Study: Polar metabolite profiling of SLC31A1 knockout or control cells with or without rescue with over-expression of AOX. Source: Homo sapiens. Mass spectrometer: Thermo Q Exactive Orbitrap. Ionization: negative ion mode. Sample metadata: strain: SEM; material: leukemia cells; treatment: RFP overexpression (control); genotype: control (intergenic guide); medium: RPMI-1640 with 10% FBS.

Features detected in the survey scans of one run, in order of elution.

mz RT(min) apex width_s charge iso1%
82.975 17.95 9.3e5 15 - -
147.963 17.95 6.6e5 29 - -
343.897 17.95 6.5e5 22 - -
468.856 17.95 5.9e5 22 - -
588.837 17.95 4.9e5 22 - -
123.971 17.95 4.8e5 32 - -
895.375 17.95 4.4e5 16 - -
845.230 17.95 3.5e5 19 - -
388.888 17.95 3.1e5 12 - -
182.989 17.95 3.0e5 16 - -
767.754 17.95 2.8e5 7 - -
335.931 17.95 2.4e5 4 - -
571.822 17.95 2.1e5 21 - -
81.991 17.95 2.1e5 19 - -
310.954 17.95 1.8e5 12 - -
698.277 17.95 1.8e5 15 - -
311.939 17.95 1.7e5 21 - -
73.978 17.95 1.4e5 18 - -
645.293 17.95 1.3e5 16 - -
288.888 17.95 1.2e5 15 - -
401.081 17.95 1.1e5 20 - -
85.752 17.95 1.1e5 6 - -
441.895 17.95 1.1e5 20 - -
72.535 17.95 1.0e5 13 - -
458.911 17.95 1.0e5 20 - -
521.879 17.95 7.7e4 6 - -
674.302 17.95 7.2e4 4 - -
246.982 17.95 6.5e4 4 - -
666.283 17.97 7.1e5 22 - -
686.282 17.97 5.0e5 21 2 87
295.406 17.97 4.7e5 25 - -
417.903 17.97 1.5e5 26 - -
387.880 17.97 1.2e5 10 - -
897.710 17.97 1.2e6 18 - -
877.714 17.97 1.1e6 18 - -
754.088 17.97 9.7e5 13 - -
375.923 17.97 8.5e5 20 - -
767.419 17.97 6.4e5 19 - -
719.266 17.97 6.3e5 22 2 114
739.262 17.97 5.7e5 20 2 74
983.679 17.97 5.2e5 20 - -
560.318 17.97 4.8e5 18 2 83
91.639 17.97 4.3e5 22 - -
792.246 17.97 4.1e5 25 - -
692.786 17.97 3.8e5 16 - -
481.888 17.97 3.7e5 22 - -
567.832 17.97 3.0e5 19 - -
489.854 17.97 2.3e5 17 - -
211.953 17.97 2.3e5 25 - -
225.969 17.97 2.0e5 9 - -
378.886 17.97 1.9e5 13 - -
103.413 17.97 1.9e5 10 - -
91.638 17.97 1.5e5 23 - -
100.219 17.97 1.3e5 22 - -
248.895 17.97 1.3e5 3 - -
87.974 17.97 1.2e5 12 - -
83.726 17.97 1.1e5 19 - -
188.870 17.97 1.0e5 29 - -
73.727 17.97 9.9e4 20 - -
480.853 17.99 9.4e5 23 1 7
696.776 17.99 3.4e5 18 - -
673.800 17.99 3.3e5 10 - -
587.853 17.99 1.1e5 19 - -
864.724 18.00 8.2e5 19 1 31
124.002 18.00 6.7e5 20 - -
838.064 18.00 5.8e5 18 - -
243.979 18.00 5.0e5 23 - -
970.690 18.00 4.9e5 23 - -
772.251 18.00 4.6e5 18 2 74
185.976 18.00 3.7e5 26 - -
168.962 18.00 2.8e5 34 - -
751.260 18.00 2.2e5 10 - -
789.743 18.00 1.9e5 23 - -
454.352 18.00 1.8e5 20 - -
82.087 18.00 1.3e5 6 - -
76.200 18.00 1.3e5 9 - -
199.956 18.00 1.2e5 18 - -
161.952 18.00 1.1e5 6 - -
612.308 18.00 9.7e4 15 - -
800.769 18.00 9.5e4 6 - -
611.815 18.00 9.1e4 22 - -
352.946 18.00 6.7e4 22 - -
296.920 18.01 9.7e5 25 - -
522.863 18.01 7.4e5 23 1 16
526.829 18.01 7.3e5 22 - -
269.928 18.01 6.5e5 28 - -
654.791 18.01 6.1e5 19 - -
244.963 18.01 4.4e5 25 - -
400.924 18.01 2.6e5 25 - -
334.939 18.01 2.3e5 25 - -
628.831 18.01 2.1e5 18 - -
228.909 18.01 1.8e5 27 - -
420.864 18.01 1.6e5 10 - -
646.792 18.01 1.4e5 10 - -
228.902 18.01 6.5e4 16 - -
844.729 18.02 1.4e6 22 1 23
227.948 18.02 1.4e6 28 - -
453.851 18.02 1.4e6 23 1 13
277.925 18.02 1.2e6 25 - -
613.803 18.02 1.1e6 23 - -
206.950 18.02 1.0e6 34 - -
171.961 18.02 9.6e5 28 - -
465.856 18.02 9.4e5 20 - -
163.994 18.02 7.1e5 34 - -
789.409 18.02 7.0e5 23 - -
860.053 18.02 6.6e5 18 - -
683.444 18.02 6.4e5 20 - -
613.302 18.02 5.3e5 23 - -
237.932 18.02 4.2e5 26 - -
167.961 18.02 3.9e5 35 - -
99.006 18.02 3.7e5 31 - -
620.815 18.02 3.6e5 3 - -
124.972 18.02 3.2e5 35 - -
726.780 18.02 3.2e5 22 - -
878.216 18.02 3.1e5 16 - -
230.948 18.02 2.3e5 19 - -
315.402 18.02 2.1e5 20 - -
228.841 18.02 2.1e5 7 - -
832.746 18.02 1.8e5 10 - -
383.890 18.02 1.7e5 12 - -
694.805 18.02 1.6e5 10 - -
101.989 18.02 1.5e5 12 - -
400.654 18.02 1.2e5 15 - -
555.827 18.02 1.1e5 22 - -
334.735 18.02 9.8e4 29 - -
335.062 18.02 8.7e4 5 - -
285.990 18.02 8.7e4 11 - -
154.015 18.02 7.9e4 6 - -
680.788 18.02 6.8e4 4 - -
256.927 18.04 1.2e6 29 - -
684.113 18.04 9.7e4 13 - -
873.384 18.04 4.4e5 23 - -
156.955 18.04 3.8e5 18 - -
754.423 18.04 2.6e5 18 - -
909.716 18.04 2.3e5 9 - -
580.815 18.04 2.3e5 11 - -
574.822 18.04 2.2e5 8 - -
182.005 18.04 1.9e5 26 - -
813.738 18.04 1.5e5 7 - -
790.077 18.04 1.5e5 6 - -
73.978 18.04 1.5e5 10 - -
363.887 18.04 9.2e4 7 - -
271.938 18.04 9.2e4 9 - -
105.019 18.04 8.0e4 7 - -
666.784 18.06 4.4e5 19 - -
400.814 18.06 2.5e5 26 - -
334.855 18.06 2.2e5 28 - -
228.913 18.06 1.7e5 27 - -
294.877 18.06 1.6e5 23 - -
527.331 18.06 1.4e5 10 - -
162.954 18.07 5.3e5 12 - -
505.849 18.07 4.8e5 22 - -
134.973 18.07 3.4e5 32 - -
163.016 18.07 2.8e5 18 - -
122.963 18.07 2.2e5 7 - -
138.999 18.07 1.8e5 32 - -
228.837 18.07 1.3e5 6 - -
123.004 18.07 1.2e5 18 - -
648.120 18.07 1.2e5 11 - -
667.286 18.07 1.2e5 4 - -
369.386 18.07 1.1e5 4 - -
614.305 18.07 9.9e4 4 - -
254.930 18.07 9.5e4 26 - -
547.326 18.07 8.5e4 6 - -
294.765 18.07 7.7e4 6 - -
334.863 18.09 2.0e5 28 - -
792.747 18.09 2.6e5 28 - -
165.973 18.09 2.6e5 7 - -
205.974 18.09 2.4e5 9 - -
335.398 18.09 2.1e5 4 - -
840.764 18.09 1.9e5 13 - -
683.779 18.09 1.8e5 17 - -
305.920 18.09 1.6e5 18 - -
718.273 18.09 1.5e5 7 - -
266.929 18.09 1.5e5 22 - -
229.966 18.09 1.4e5 19 - -
386.882 18.09 1.2e5 4 - -
71.014 18.09 9.1e4 10 - -
164.978 18.12 1.2e6 37 - -
228.923 18.12 3.8e5 23 - -
84.991 18.12 2.0e5 31 - -
845.732 18.12 1.5e5 7 - -
372.894 18.12 1.5e5 36 - -
402.373 18.12 9.0e4 9 - -
318.952 18.12 8.5e4 4 - -
878.215 18.14 1.8e5 6 - -
306.922 18.14 1.6e5 22 - -
403.878 18.14 1.1e5 12 - -
297.914 18.14 7.2e4 6 - -
252.943 18.14 6.7e4 4 - -
667.285 18.17 7.5e4 4 - -
248.895 18.17 7.5e4 6 - -
101.989 18.19 1.1e5 15 - -
661.452 18.19 9.4e4 7 - -
767.753 18.21 8.9e4 9 - -
138.015 18.21 8.2e4 12 - -
124.002 18.24 4.9e5 12 - -
162.968 18.24 4.3e5 15 - -
567.803 18.24 2.1e5 10 - -
162.970 18.24 1.6e5 7 - -
71.014 18.24 7.9e4 7 - -
191.951 18.24 7.3e4 6 - -
779.735 18.26 2.5e5 9 - -
461.838 18.26 2.0e5 7 - -
878.715 18.26 1.3e5 7 - -
852.717 18.26 1.2e5 10 - -
211.953 18.26 1.1e5 6 - -
905.696 18.26 1.1e5 9 - -
364.880 18.26 8.2e4 3 - -
673.770 18.28 3.5e5 9 1 14
693.766 18.28 2.7e5 9 - -
409.357 18.28 7.6e4 11 - -
726.751 18.29 3.4e5 9 1 18
620.786 18.29 2.9e5 9 - -
746.747 18.29 2.6e5 13 - -
668.765 18.29 2.0e5 10 - -
799.732 18.29 2.0e5 9 - -
832.715 18.29 1.8e5 9 - -
587.799 18.29 1.5e5 9 1 20
458.833 18.29 1.3e5 13 - -
188.949 18.29 1.1e5 9 - -
356.375 18.29 1.0e5 9 - -
538.838 18.29 8.4e4 6 - -
830.052 18.29 7.1e4 7 - -
913.681 18.29 7.0e4 6 - -
408.856 18.31 1.1e6 9 1 11
946.671 18.31 3.0e5 10 - -
640.783 18.31 2.6e5 9 1 22
701.753 18.31 2.0e5 7 - -
200.958 18.31 1.2e5 33 - -
787.721 18.31 1.1e5 7 - -
498.845 18.31 1.1e5 13 - -
376.371 18.31 1.1e5 9 - -
774.733 18.31 1.0e5 12 - -
688.769 18.31 8.2e4 9 - -
375.869 18.33 8.4e5 12 1 13
681.758 18.33 1.9e5 7 1 25
415.859 18.33 1.3e5 15 - -
522.806 18.34 1.2e6 12 1 8
355.873 18.34 1.1e6 12 1 9
628.774 18.34 8.7e5 11 1 10
562.801 18.34 7.6e5 11 1 8
840.707 18.34 5.3e5 10 - -
284.899 18.34 5.0e5 15 - -
734.738 18.34 4.4e5 12 - -
648.770 18.34 2.0e5 6 1 19
500.824 18.34 1.6e5 5 - -
754.737 18.34 1.4e5 7 - -
432.874 18.34 1.2e5 14 - -
807.717 18.34 1.2e5 6 - -
481.831 18.34 9.6e4 10 - -
359.871 18.34 7.7e4 10 - -
383.857 18.36 2.3e5 9 1 24
575.789 18.36 1.1e5 8 1 22
595.786 18.36 1.1e5 7 - -
856.681 18.36 3.2e5 10 - -
392.881 18.36 1.8e5 16 - -
742.724 18.36 1.5e5 7 - -
656.756 18.36 1.4e5 7 - -
762.724 18.36 1.2e5 7 - -
684.742 18.36 1.2e5 10 - -
583.777 18.36 1.1e5 6 1 30
795.709 18.36 1.0e5 7 - -
163.016 18.36 9.4e4 9 - -
689.745 18.38 1.3e5 9 1 39
664.743 18.38 1.1e5 9 - -
180.932 18.39 3.6e5 26 - -
363.860 18.39 3.6e5 10 1 20
578.774 18.39 3.6e5 12 1 10
286.917 18.39 3.3e5 19 - -
285.933 18.39 3.2e5 18 - -
750.715 18.39 2.7e5 9 - -
326.909 18.39 2.5e5 15 - -
269.901 18.39 2.2e5 21 1 5
288.896 18.39 1.9e5 4 - -
342.883 18.39 1.7e5 21 - -
477.811 18.39 1.4e5 8 1 23
962.646 18.39 1.3e5 10 - -
325.925 18.39 1.2e5 13 - -
425.829 18.39 1.0e5 11 - -
293.899 18.39 9.7e4 12 - -
778.697 18.39 7.3e4 9 - -
187.935 18.39 7.1e4 15 - -
538.780 18.41 5.0e5 15 1 7
309.894 18.41 2.1e5 16 - -
474.807 18.41 1.2e5 15 - -
636.760 18.41 1.2e5 9 1 27
603.772 18.41 9.1e4 9 1 44
516.799 18.41 6.9e4 15 - -
644.747 18.41 4.4e5 12 1 16
371.847 18.41 2.4e5 11 - -
302.891 18.41 1.7e5 26 - -
872.654 18.41 1.5e5 14 - -
219.961 18.41 1.4e5 24 - -
697.731 18.41 1.4e5 6 1 26
978.619 18.41 1.2e5 11 - -
203.929 18.41 1.1e5 23 - -
469.824 18.41 1.0e5 10 - -
725.713 18.41 8.4e4 8 - -
700.716 18.41 7.6e4 15 - -
717.727 18.41 7.6e4 8 - -
758.702 18.41 7.1e4 6 - -
660.721 18.43 2.3e5 30 1 25
591.763 18.43 9.5e4 9 1 31
611.762 18.43 7.7e4 9 - -
472.809 18.44 8.4e5 15 1 5
220.945 18.44 3.8e5 17 - -
424.829 18.44 3.1e5 14 - -
594.748 18.44 2.2e5 20 - -
888.628 18.44 1.6e5 27 - -
391.842 18.44 1.5e5 17 1 24
272.901 18.44 1.3e5 17 - -
485.798 18.44 1.0e5 19 - -
206.929 18.44 1.0e5 26 - -
312.894 18.44 8.2e4 12 - -
672.730 18.44 7.5e4 11 1 48
766.688 18.46 2.0e5 12 - -
782.662 18.46 1.2e5 27 - -
652.734 18.46 1.1e5 6 1 32
599.750 18.46 9.4e4 10 - -
994.593 18.46 8.6e4 11 - -
204.903 18.46 7.3e4 18 - -
733.700 18.46 6.9e4 8 - -
434.814 18.48 1.9e5 19 - -
610.724 18.48 1.1e5 21 - -
325.868 18.48 9.5e4 23 - -
382.819 18.49 7.6e5 20 - -
488.783 18.49 4.4e5 21 - -
554.756 18.49 3.5e5 24 1 9
570.730 18.49 1.9e5 19 - -
384.817 18.49 1.8e5 17 - -
300.873 18.49 9.1e4 20 - -
379.834 18.49 8.9e4 12 1 41
713.705 18.49 7.9e4 9 - -
196.906 18.49 7.1e4 21 - -
448.790 18.51 7.4e5 21 - -
450.788 18.51 1.5e5 22 - -
72.970 18.51 1.1e6 27 - -
161.958 18.51 4.2e5 26 - -
180.952 18.51 2.0e5 27 - -
440.804 18.51 1.5e5 21 - -
285.875 18.51 1.2e5 20 - -
156.952 18.51 1.1e5 30 - -
490.781 18.51 1.0e5 20 - -
532.772 18.51 8.2e4 20 - -
301.907 18.51 7.6e4 22 - -
399.831 18.51 6.9e4 22 - -
166.937 18.51 6.5e4 29 - -
615.726 18.53 6.5e4 19 - -
160.950 18.54 1.3e6 27 - -
464.764 18.54 3.2e5 17 1 8
118.958 18.54 2.8e5 27 - -
398.793 18.54 2.4e5 16 - -
344.824 18.54 2.0e5 18 - -
504.756 18.54 1.9e5 18 - -
119.002 18.54 1.9e5 29 - -
304.870 18.54 1.4e5 21 - -
97.984 18.54 1.2e5 29 - -
798.636 18.54 1.0e5 17 - -
74.968 18.54 9.5e4 29 - -
556.754 18.54 8.5e4 21 - -
449.791 18.54 7.0e4 16 - -
520.730 18.54 6.6e4 15 - -
342.826 18.56 1.0e6 17 - -
276.854 18.56 8.3e5 17 - -
194.908 18.56 4.5e5 23 - -
140.940 18.56 2.6e5 29 - -
278.852 18.56 1.9e5 16 - -
238.860 18.56 1.7e5 15 - -
676.697 18.56 1.7e5 21 1 28
200.942 18.56 1.5e5 29 - -
493.785 18.56 1.2e5 22 - -
692.671 18.56 9.1e4 17 1 23
586.704 18.56 9.0e4 16 - -
501.772 18.56 8.6e4 11 - -
920.575 18.56 8.1e4 18 - -
607.737 18.56 7.8e4 29 - -
358.800 18.58 2.0e5 15 - -
236.861 18.59 7.5e5 16 - -
198.906 18.59 5.4e5 21 - -
162.948 18.59 9.7e4 26 - -
466.762 18.59 9.2e4 15 - -
292.828 18.59 8.6e4 12 - -
400.791 18.59 7.9e4 15 - -
282.903 18.59 6.8e4 33 - -
163.937 18.59 6.7e4 24 - -
154.916 18.61 3.7e5 21 - -
200.904 18.61 9.1e4 20 - -
548.746 18.61 6.8e4 15 - -
480.738 18.61 6.7e4 14 - -
320.844 18.64 8.6e4 18 - -
141.974 18.67 1.2e5 27 - -
904.601 18.69 8.6e4 23 - -
652.735 18.79 7.8e4 17 - -
591.763 18.84 6.7e4 19 1 39
717.727 18.87 6.7e4 23 - -
477.812 18.89 6.6e4 27 - -
611.762 18.89 6.5e4 16 1 41
383.857 18.92 1.2e5 32 - -
636.761 18.92 8.4e4 25 - -
